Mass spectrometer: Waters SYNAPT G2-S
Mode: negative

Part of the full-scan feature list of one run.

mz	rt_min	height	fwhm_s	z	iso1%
1158.927	12.26	2.3e3	8	1	81
732.561	12.26	2.3e3	8	1	44
425.363	12.29	1.6e5	8	1	23
525.288	12.29	6.1e4	8	1	34
383.353	12.29	4.0e4	9	1	24
365.342	12.29	1.4e4	8	1	26
1093.975	12.29	2.7e3	10	-	-
523.294	12.29	2.5e3	8	1	27
503.410	12.29	2.4e3	12	1	48
337.347	12.29	1.8e3	9	1	26
1106.987	12.31	3.0e3	7	1	60
980.883	12.34	3.1e3	8	1	67
423.347	12.38	1.3e4	6	1	27
381.337	12.38	3.9e3	6	1	21
523.273	12.38	3.5e3	6	1	52
363.326	12.38	1.7e3	6	-	-
654.440	12.39	3.6e3	9	1	50
590.491	12.39	3.5e3	9	1	38
554.515	12.39	2.2e3	9	1	37
397.332	12.43	2.3e4	6	1	25
355.322	12.43	8.5e3	6	1	27
497.257	12.43	5.4e3	6	1	39
337.311	12.43	3.5e3	7	1	26
600.520	12.43	1.8e3	10	1	44
639.494	12.45	4.7e3	8	1	37
582.509	12.53	1.7e3	10	1	43
566.478	12.54	2.9e3	15	1	35
666.403	12.54	2.7e3	14	1	55
568.493	12.54	2.2e3	6	1	38
791.529	12.58	3.1e3	6	1	41
792.532	12.58	1.6e3	6	1	39
762.571	12.61	2.3e3	8	1	40
816.492	12.63	3.2e3	8	1	64
716.566	12.63	1.7e3	8	1	64
779.563	12.63	1.6e3	7	-	-
680.618	12.66	5.2e3	25	-	-
726.623	12.66	2.2e3	25	1	48
780.543	12.69	6.2e3	27	1	56
743.613	12.71	2.7e3	23	1	42
681.621	12.71	2.6e3	26	-	-
716.592	12.73	4.3e3	19	1	41
283.264	12.73	1.7e3	5	-	-
798.554	12.73	1.7e3	10	1	71
752.512	12.79	5.8e3	17	1	48
652.587	12.84	5.4e3	16	1	44
688.563	12.84	3.7e3	15	1	50
715.581	12.84	3.2e3	14	-	-
698.592	12.84	2.0e3	15	1	53
521.493	12.84	1.7e3	12	1	43
653.509	12.91	2.9e4	13	1	37
753.434	12.91	8.1e3	11	1	54
395.389	12.93	2.4e3	11	1	30
493.334	12.93	1.7e3	27	-	-
383.353	12.99	9.8e4	7	1	20
483.277	12.99	1.3e4	8	1	32
100.934	12.99	2.4e3	71	-	-
337.347	12.99	1.8e3	8	1	32
365.342	13.02	2.1e3	6	1	25
459.348	13.02	1.7e3	7	-	-
552.463	13.04	2.2e3	9	-	-
667.525	13.06	2.5e3	12	1	36
625.478	13.07	6.5e3	6	1	42
339.326	13.07	4.3e3	6	1	28
439.251	13.07	3.2e3	6	1	35
437.362	13.09	4.1e3	5	1	38
537.287	13.09	1.6e3	7	1	37
566.477	13.11	2.4e3	9	1	45
676.490	13.11	1.8e3	18	-	-
754.524	13.11	1.8e3	21	-	-
666.402	13.11	1.6e3	12	1	52
654.603	13.13	3.4e3	11	1	45
717.598	13.13	3.1e3	12	1	48
728.558	13.13	2.1e3	15	1	53
624.356	13.13	1.9e3	6	1	40
662.475	13.14	5.1e3	15	1	42
524.431	13.14	3.3e3	6	1	37
690.579	13.14	3.2e3	10	1	45
487.288	13.14	2.0e3	8	1	39
580.493	13.16	2.2e3	10	1	41
487.378	13.16	2.1e3	7	1	24
707.485	13.16	2.1e3	32	1	44
411.384	13.21	1.7e4	10	1	28
511.308	13.22	3.7e3	9	1	41
511.272	13.27	6.2e3	7	1	39
411.347	13.29	1.4e4	7	1	29
369.336	13.29	4.3e3	7	1	32
467.283	13.31	3.1e3	9	1	34
351.326	13.31	2.0e3	6	-	-
135.971	13.33	7.0e3	6	-	-
653.509	13.33	3.5e3	9	1	55
367.357	13.34	1.0e4	8	1	27
141.924	13.36	8.4e4	5	1	10
625.478	13.36	4.3e3	6	1	36
139.930	13.36	3.2e3	5	-	-
97.934	13.36	2.9e3	6	-	-
265.148	13.39	4.3e5	4	1	10
421.226	13.39	1.7e5	4	1	18
279.163	13.39	7.0e4	4	1	12
251.132	13.39	3.2e4	5	-	-
309.174	13.39	3.2e4	4	-	-
353.200	13.39	1.3e4	4	-	-
631.526	13.39	7.7e3	7	-	-
323.189	13.39	7.3e3	4	-	-
616.460	13.39	5.5e3	6	-	-
397.226	13.39	5.4e3	4	-	-
811.532	13.39	5.2e3	11	-	-
786.526	13.39	5.1e3	11	1	51
668.454	13.39	3.6e3	7	1	50
439.378	13.39	2.7e3	6	1	37
235.101	13.39	2.7e3	4	-	-
725.404	13.39	2.4e3	7	1	72
753.434	13.39	2.3e3	7	-	-
699.493	13.39	2.2e3	6	1	43
652.387	13.39	1.6e3	7	-	-
602.444	13.39	1.6e3	6	-	-
293.179	13.41	2.4e5	5	1	12
216.854	13.41	1.2e5	3	-	-
985.471	13.41	9.3e4	3	1	58
307.194	13.41	4.4e4	5	1	14
337.205	13.41	2.8e4	5	1	16
199.851	13.41	2.4e4	3	-	-
493.335	13.41	2.4e4	5	1	29
465.304	13.41	2.3e4	5	1	28
321.210	13.41	2.2e4	3	-	-
217.854	13.41	2.2e4	3	-	-
934.449	13.41	1.7e4	5	1	79
311.169	13.41	1.7e4	5	-	-
847.439	13.41	1.5e4	5	1	54
910.453	13.41	1.2e4	5	1	54
961.471	13.41	1.2e4	4	1	62
467.318	13.41	1.1e4	5	1	24
351.220	13.41	1.0e4	5	-	-
99.926	13.41	1.0e4	6	-	-
297.153	13.41	1.0e4	5	-	-
983.462	13.41	9.6e3	3	-	-
479.318	13.41	8.7e3	5	1	28
814.430	13.41	7.5e3	5	1	51
588.465	13.41	6.5e3	6	1	46
325.184	13.41	6.0e3	3	-	-
886.451	13.41	5.8e3	5	1	72
933.441	13.41	5.3e3	5	-	-
495.348	13.41	5.2e3	5	-	-
474.361	13.41	4.4e3	5	1	28
778.512	13.41	4.4e3	9	1	68
965.425	13.41	4.2e3	5	1	58
491.319	13.41	4.1e3	5	-	-
840.442	13.41	3.8e3	4	1	70
845.428	13.41	3.8e3	5	-	-
865.500	13.41	3.6e3	33	1	55
395.247	13.41	3.5e3	5	-	-
957.441	13.41	3.3e3	3	-	-
873.455	13.41	3.0e3	7	1	60
762.400	13.41	2.6e3	6	1	61
118.927	13.41	2.5e3	5	-	-
821.423	13.41	2.5e3	7	-	-
844.476	13.41	2.4e3	5	1	56
807.409	13.41	2.4e3	5	-	-
723.495	13.41	2.3e3	6	1	51
888.620	13.41	2.1e3	9	1	46
902.518	13.41	1.9e3	5	-	-
819.413	13.41	1.8e3	6	-	-
469.283	13.41	1.8e3	5	-	-
574.450	13.41	1.8e3	6	-	-
773.533	13.41	1.7e3	9	-	-
790.428	13.41	1.7e3	5	-	-
833.425	13.41	1.7e3	5	1	53
889.450	13.41	1.6e3	5	-	-
116.928	13.42	1.0e5	4	-	-
134.895	13.42	4.1e4	4	-	-
736.517	13.42	2.3e4	5	1	48
136.892	13.42	1.2e4	6	-	-
275.168	13.42	9.1e3	4	1	13
117.929	13.42	8.6e3	4	-	-
578.218	13.42	6.2e3	5	1	41
959.454	13.42	5.3e3	4	1	63
135.895	13.42	3.8e3	3	-	-
455.240	13.42	3.8e3	6	-	-
600.202	13.42	3.3e3	4	1	37
114.934	13.42	2.7e3	5	-	-
714.254	13.42	2.2e3	3	-	-
483.272	13.44	4.9e3	6	1	31
469.256	13.44	3.5e3	4	-	-
776.381	13.44	1.9e3	6	-	-
645.323	13.44	1.8e3	3	-	-
885.547	13.46	2.0e5	5	1	44
861.546	13.46	2.5e4	6	1	45
796.532	13.46	1.8e4	5	1	43
835.530	13.46	1.6e4	10	1	52
478.293	13.46	1.5e4	7	1	26
834.524	13.46	1.4e4	11	-	-
833.516	13.46	1.2e4	5	-	-
810.529	13.46	1.2e4	12	-	-
859.530	13.46	1.1e4	6	1	43
883.531	13.46	8.4e3	7	1	58
857.515	13.46	7.3e3	5	1	47
500.277	13.46	6.4e3	6	1	26
614.330	13.46	4.9e3	7	1	37
782.516	13.46	3.9e3	5	1	52
604.505	13.46	3.5e3	12	1	45
909.546	13.46	3.5e3	6	1	56
